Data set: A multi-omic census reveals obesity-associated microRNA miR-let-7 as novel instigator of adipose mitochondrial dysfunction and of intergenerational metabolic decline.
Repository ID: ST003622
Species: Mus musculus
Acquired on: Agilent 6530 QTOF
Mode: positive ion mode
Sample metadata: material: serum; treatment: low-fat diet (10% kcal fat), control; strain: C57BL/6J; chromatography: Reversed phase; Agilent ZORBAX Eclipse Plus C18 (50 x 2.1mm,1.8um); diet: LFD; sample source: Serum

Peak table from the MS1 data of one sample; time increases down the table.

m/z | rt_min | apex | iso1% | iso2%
457.267 | 6.09 | 7.2e2 | - | -
270.315 | 6.09 | 2.3e3 | - | -
300.291 | 6.09 | 9.8e2 | - | -
442.299 | 6.09 | 8.1e2 | - | -
373.274 | 6.10 | 3.0e3 | - | -
177.163 | 6.10 | 1.7e3 | - | -
167.011 | 6.10 | 7.0e2 | - | -
195.176 | 6.11 | 2.8e3 | - | -
426.321 | 6.11 | 2.5e3 | - | -
355.263 | 6.11 | 1.8e3 | - | -
140.068 | 6.12 | 2.3e3 | - | -
256.301 | 6.12 | 7.1e2 | - | -
374.326 | 6.12 | 3.9e3 | 25 | -
141.958 | 6.12 | 1.9e3 | - | -
341.360 | 6.12 | 1.4e3 | - | -
233.152 | 6.12 | 1.3e3 | - | -
136.051 | 6.13 | 1.0e3 | - | -
198.184 | 6.13 | 7.3e2 | - | -
122.054 | 6.14 | 3.9e3 | - | -
219.136 | 6.14 | 1.1e3 | - | -
342.372 | 6.15 | 3.5e3 | - | -
247.134 | 6.15 | 1.7e3 | - | -
318.172 | 6.15 | 7.6e2 | - | -
276.160 | 6.16 | 1.4e3 | - | -
118.086 | 6.16 | 1.4e3 | - | -
332.208 | 6.16 | 8.4e2 | - | -
255.160 | 6.17 | 3.8e3 | - | -
272.185 | 6.17 | 1.4e3 | - | -
293.140 | 6.17 | 8.1e2 | - | -
214.090 | 6.18 | 7.1e2 | - | -
156.041 | 6.19 | 8.8e2 | - | -
276.157 | 6.20 | 2.4e3 | - | -
457.271 | 6.21 | 9.3e2 | - | -
145.983 | 6.21 | 8.6e2 | - | -
101.075 | 6.22 | 2.3e3 | - | -
487.169 | 6.22 | 1.1e3 | - | -
90.977 | 6.22 | 7.7e2 | - | -
261.148 | 6.23 | 2.7e3 | - | -
188.071 | 6.23 | 2.6e3 | - | -
495.199 | 6.24 | 1.0e3 | - | -
479.227 | 6.25 | 2.3e3 | - | -
277.145 | 6.25 | 1.4e3 | - | -
205.141 | 6.25 | 8.0e2 | - | -
293.143 | 6.26 | 7.0e2 | - | -
351.210 | 6.26 | 7.8e2 | - | -
330.339 | 6.27 | 1.5e3 | - | -
195.172 | 6.27 | 1.2e3 | - | -
367.206 | 6.27 | 7.2e2 | - | -
332.209 | 6.27 | 7.2e2 | - | -
335.214 | 6.28 | 8.6e2 | - | -
147.072 | 6.28 | 8.0e2 | - | -
227.128 | 6.29 | 2.0e3 | - | -
442.304 | 6.29 | 1.2e3 | - | -
393.308 | 6.29 | 4.0e3 | 33 | -
158.962 | 6.30 | 8.2e2 | - | -
323.184 | 6.30 | 7.1e2 | - | -
182.975 | 6.30 | 8.1e2 | - | -
249.206 | 6.31 | 3.7e3 | - | -
279.157 | 6.31 | 1.9e3 | - | -
249.111 | 6.31 | 1.8e3 | - | -
457.270 | 6.31 | 1.2e3 | - | -
223.991 | 6.31 | 1.1e3 | - | -
250.206 | 6.31 | 6.8e2 | - | -
309.133 | 6.31 | 2.4e3 | - | -
304.177 | 6.31 | 1.4e3 | - | -
113.057 | 6.31 | 6.9e2 | - | -
223.987 | 6.32 | 1.0e3 | - | -
421.322 | 6.32 | 7.7e2 | - | -
294.170 | 6.32 | 6.9e2 | - | -
263.127 | 6.33 | 1.2e3 | - | -
342.374 | 6.34 | 2.8e3 | - | -
178.121 | 6.34 | 7.3e2 | - | -
440.213 | 6.35 | 7.0e2 | - | -
424.237 | 6.35 | 2.1e3 | - | -
345.230 | 6.35 | 2.1e3 | - | -
367.209 | 6.35 | 2.1e3 | - | -
442.301 | 6.35 | 1.6e3 | - | -
106.086 | 6.35 | 9.1e2 | - | -
263.130 | 6.36 | 2.1e3 | - | -
457.274 | 6.36 | 1.3e3 | 34 | -
261.149 | 6.37 | 4.1e3 | - | -
439.210 | 6.37 | 2.2e3 | - | -
184.986 | 6.37 | 7.4e2 | - | -
141.956 | 6.38 | 1.4e3 | - | -
442.306 | 6.38 | 1.2e3 | - | -
482.219 | 6.38 | 8.9e2 | - | -
89.507 | 6.38 | 8.2e2 | - | -
425.232 | 6.38 | 6.9e2 | - | -
269.176 | 6.38 | 2.0e3 | - | -
487.166 | 6.38 | 1.6e3 | - | -
222.185 | 6.38 | 1.4e3 | - | -
418.280 | 6.38 | 1.0e3 | - | -
277.149 | 6.38 | 6.9e2 | - | -
245.078 | 6.39 | 1.7e3 | - | -
137.132 | 6.39 | 1.6e3 | - | -
503.145 | 6.39 | 8.1e2 | - | -
307.093 | 6.39 | 6.9e2 | - | -
150.023 | 6.40 | 9.7e2 | - | -
121.140 | 6.40 | 2.2e3 | - | -
227.200 | 6.40 | 1.4e3 | - | -
